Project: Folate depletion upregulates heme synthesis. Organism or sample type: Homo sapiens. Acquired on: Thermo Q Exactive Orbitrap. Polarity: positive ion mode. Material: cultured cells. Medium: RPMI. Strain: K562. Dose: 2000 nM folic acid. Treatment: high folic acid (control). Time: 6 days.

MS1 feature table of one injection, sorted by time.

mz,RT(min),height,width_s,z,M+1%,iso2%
394.098,6.65,7.2e5,13,-,-,-
299.087,6.65,6.1e5,24,-,-,-
232.108,6.65,5.9e5,17,-,-,-
193.022,6.65,5.3e5,11,-,-,-
134.081,6.65,4.7e5,13,-,-,-
339.103,6.65,3.8e5,13,-,-,-
462.089,6.65,3.5e5,13,-,-,-
476.104,6.65,3.3e5,11,-,-,-
142.050,6.65,3.1e5,45,-,-,-
219.062,6.65,2.9e5,13,-,-,-
255.050,6.65,2.8e5,9,-,-,-
298.056,6.65,2.8e5,11,-,-,-
342.082,6.65,2.6e5,24,-,-,-
401.119,6.65,2.4e5,19,-,-,-
327.167,6.65,2.2e5,22,-,-,-
320.098,6.65,2.1e5,22,-,-,-
209.045,6.65,2.1e5,37,-,-,-
314.049,6.65,2.0e5,9,-,-,-
220.046,6.65,1.9e5,15,-,-,-
324.072,6.65,1.7e5,13,-,-,-
297.072,6.65,1.7e5,11,-,-,-
313.103,6.65,1.7e5,24,-,-,-
114.055,6.65,1.6e5,11,-,-,-
88.076,6.65,1.6e5,37,-,-,-
247.129,6.65,1.5e5,19,-,-,-
446.092,6.65,1.4e5,9,-,-,-
193.061,6.65,1.3e5,15,-,-,-
177.087,6.65,1.2e5,13,-,-,-
356.061,6.68,8.3e5,15,-,-,-
143.034,6.68,8.1e5,13,-,-,-
402.103,6.68,7.4e5,13,-,-,-
417.067,6.68,6.0e5,15,-,-,-
379.027,6.68,6.0e5,11,-,-,-
120.081,6.68,4.4e5,9,-,-,-
415.018,6.68,3.6e5,9,-,-,-
373.088,6.68,3.3e5,15,-,-,-
434.094,6.68,3.3e5,13,-,-,-
362.072,6.68,2.9e5,15,-,-,-
137.071,6.68,2.9e5,13,-,-,-
221.113,6.68,2.3e5,17,-,-,-
170.082,6.68,2.2e5,11,-,-,-
207.044,6.68,2.2e5,9,-,-,-
244.043,6.68,2.2e5,9,-,-,-
221.077,6.68,2.1e5,13,-,-,-
462.125,6.68,2.1e5,11,-,-,-
166.098,6.68,2.0e5,19,-,-,-
86.060,6.68,1.8e5,41,-,-,-
147.077,6.68,1.7e5,26,-,-,-
475.120,6.68,1.6e5,11,-,-,-
420.114,6.68,1.6e5,19,-,-,-
161.092,6.68,1.6e5,30,-,-,-
758.569,6.68,1.5e5,30,-,-,-
249.006,6.68,1.4e5,9,-,-,-
322.104,6.68,1.4e5,13,-,-,-
380.059,6.68,1.3e5,15,-,-,-
158.045,6.72,1.3e6,15,-,-,-
113.000,6.72,1.0e6,11,-,-,-
171.029,6.72,7.8e5,17,-,-,-
289.103,6.72,7.5e5,22,-,-,-
187.037,6.72,6.6e5,13,-,-,-
209.019,6.72,6.0e5,11,-,-,-
206.066,6.72,4.9e5,17,-,-,-
378.043,6.72,4.0e5,11,-,-,-
308.061,6.72,4.0e5,10,-,-,-
261.090,6.72,3.8e5,13,-,-,-
338.051,6.72,3.4e5,17,-,-,-
202.035,6.72,3.3e5,15,-,-,-
255.061,6.72,2.8e5,22,-,-,-
139.003,6.72,2.8e5,13,-,-,-
268.013,6.72,2.7e5,13,-,-,-
249.108,6.72,2.6e5,37,-,-,-
282.082,6.72,2.6e5,24,-,-,-
226.033,6.72,2.2e5,13,-,-,-
168.029,6.72,2.1e5,24,-,-,-
322.077,6.72,1.6e5,22,-,-,-
276.035,6.72,1.3e5,9,-,-,-
159.029,6.72,1.3e5,9,-,-,-
663.454,6.72,1.1e5,30,-,-,-
230.066,6.76,1.1e6,17,-,-,-
166.087,6.76,8.6e5,9,-,-,-
225.040,6.76,8.4e5,35,-,-,-
233.003,6.76,7.7e5,17,-,-,-
227.064,6.76,6.2e5,17,-,-,-
261.145,6.76,5.4e5,13,-,-,-
311.086,6.76,4.7e5,15,-,-,-
198.124,6.76,4.4e5,17,-,-,-
192.087,6.76,4.0e5,43,-,-,-
254.065,6.76,3.3e5,19,-,-,-
203.139,6.76,3.0e5,15,-,-,-
317.098,6.76,2.9e5,22,-,-,-
246.061,6.76,2.8e5,28,-,-,-
287.038,6.76,2.6e5,15,-,-,-
150.076,6.76,2.4e5,30,-,-,-
180.030,6.76,2.3e5,13,-,-,-
366.043,6.76,2.2e5,13,-,-,-
259.056,6.76,1.8e5,24,-,-,-
267.098,6.76,1.8e5,15,-,-,-
126.055,6.76,1.7e5,32,-,-,-
261.121,6.76,1.7e5,30,-,-,-
156.066,6.76,1.6e5,15,-,-,-
183.040,6.76,1.4e5,13,-,-,-
733.558,6.76,1.4e5,35,-,-,-
141.018,6.76,1.4e5,11,-,-,-
287.124,6.76,1.3e5,13,-,-,-
782.569,6.76,1.1e5,9,-,-,-
191.103,6.79,1.7e6,13,1,8,-
344.061,6.79,1.5e6,17,1,14,-
184.024,6.79,8.6e5,13,-,-,-
260.075,6.79,3.9e5,28,-,-,-
216.030,6.79,2.9e5,20,-,-,-
334.077,6.79,2.8e5,35,-,-,-
281.063,6.79,2.7e5,32,-,-,-
102.128,6.79,2.1e5,24,-,-,-
242.030,6.79,1.7e5,15,-,-,-
341.182,6.79,1.5e5,17,-,-,-
252.108,6.79,1.4e5,13,-,-,-
331.114,6.79,1.4e5,28,-,-,-
388.087,6.79,1.3e5,28,-,-,-
410.094,6.79,1.3e5,13,-,-,-
249.061,6.79,1.3e5,9,-,-,-
119.086,6.79,1.2e5,28,-,-,-
214.180,6.79,1.2e5,24,-,-,-
205.082,6.83,1.4e6,19,-,-,-
199.083,6.83,7.6e5,15,-,-,-
345.093,6.83,6.2e5,17,1,17,-
146.045,6.83,5.9e5,15,-,-,-
247.043,6.83,4.9e5,15,-,-,-
202.119,6.83,4.7e5,26,-,-,-
196.061,6.83,3.3e5,17,-,-,-
367.075,6.83,1.8e5,15,-,-,-
307.093,6.83,1.5e5,11,-,-,-
224.017,6.83,1.5e5,9,-,-,-
194.049,6.86,1.6e6,35,1,9,-
311.038,6.86,8.3e5,15,-,-,-
208.024,6.86,3.7e5,15,-,-,-
314.031,6.86,3.4e5,15,-,-,-
130.087,6.86,2.7e5,13,-,-,-
284.197,6.86,2.6e5,32,-,-,-
111.019,6.86,2.4e5,11,-,-,-
216.098,6.86,2.3e5,20,-,-,-
131.045,6.86,1.8e5,9,-,-,-
366.104,6.86,1.8e5,20,-,-,-
250.140,6.86,1.8e5,9,-,-,-
362.109,6.86,1.5e5,20,-,-,-
223.083,6.86,1.3e5,11,-,-,-
271.045,6.90,9.6e5,13,-,-,-
187.108,6.90,8.2e5,20,-,-,-
232.082,6.90,7.7e5,20,-,-,-
306.082,6.90,4.9e5,24,-,-,-
143.045,6.90,4.8e5,11,-,-,-
392.119,6.90,2.1e5,13,-,-,-
339.264,6.90,2.0e5,33,-,-,-
408.114,6.90,1.8e5,15,-,-,-
257.029,6.90,1.6e5,11,-,-,-
357.177,6.90,1.5e5,15,-,-,-
239.019,6.90,1.4e5,11,-,-,-
140.034,6.90,1.3e5,33,-,-,-
198.088,6.90,1.3e5,24,-,-,-
272.124,6.90,1.3e5,13,-,-,-
190.035,6.90,1.2e5,11,-,-,-
260.124,6.90,1.2e5,17,-,-,-
230.027,6.90,1.2e5,13,-,-,-
424.109,6.90,1.1e5,13,-,-,-
146.981,6.90,1.1e5,24,-,-,-
308.091,6.90,1.0e5,27,-,-,-
121.040,6.90,1.0e5,11,-,-,-
307.114,6.94,6.5e5,17,1,10,-
446.130,6.94,6.4e5,13,-,-,-
214.071,6.94,5.8e5,32,-,-,-
228.098,6.94,5.4e5,22,-,-,-
399.145,6.94,4.5e5,17,-,-,-
218.114,6.94,4.2e5,17,-,-,-
186.051,6.94,3.6e5,13,-,-,-
146.027,6.94,2.9e5,35,-,-,-
322.161,6.94,2.3e5,11,-,-,-
251.066,6.94,2.2e5,17,-,-,-
190.083,6.94,1.8e5,17,-,-,-
276.119,6.94,1.5e5,17,-,-,-
273.108,6.94,1.3e5,22,-,-,-
118.081,6.94,1.1e5,13,-,-,-
194.066,6.94,1.1e5,13,-,-,-
125.035,6.97,5.1e5,17,-,-,-
211.012,6.97,2.9e5,20,-,-,-
118.082,6.97,2.4e5,13,-,-,-
90.092,6.97,2.2e5,20,-,-,-
367.086,6.97,1.9e5,11,-,-,-
411.286,6.97,1.7e5,11,-,-,-
436.109,6.97,1.6e5,17,-,-,-
215.086,6.97,1.5e5,20,-,-,-
288.203,6.97,1.4e5,24,-,-,-
196.072,6.97,1.3e5,13,-,-,-
234.185,6.97,1.2e5,26,-,-,-
277.180,6.97,1.2e5,24,-,-,-
323.145,6.97,1.1e5,11,-,-,-
77.091,7.01,8.3e5,13,-,-,-
272.088,7.01,4.6e5,17,-,-,-
356.218,7.01,2.9e5,15,-,-,-
236.059,7.01,2.2e5,13,-,-,-
221.056,7.01,1.6e5,15,-,-,-
406.038,7.01,1.5e5,15,-,-,-
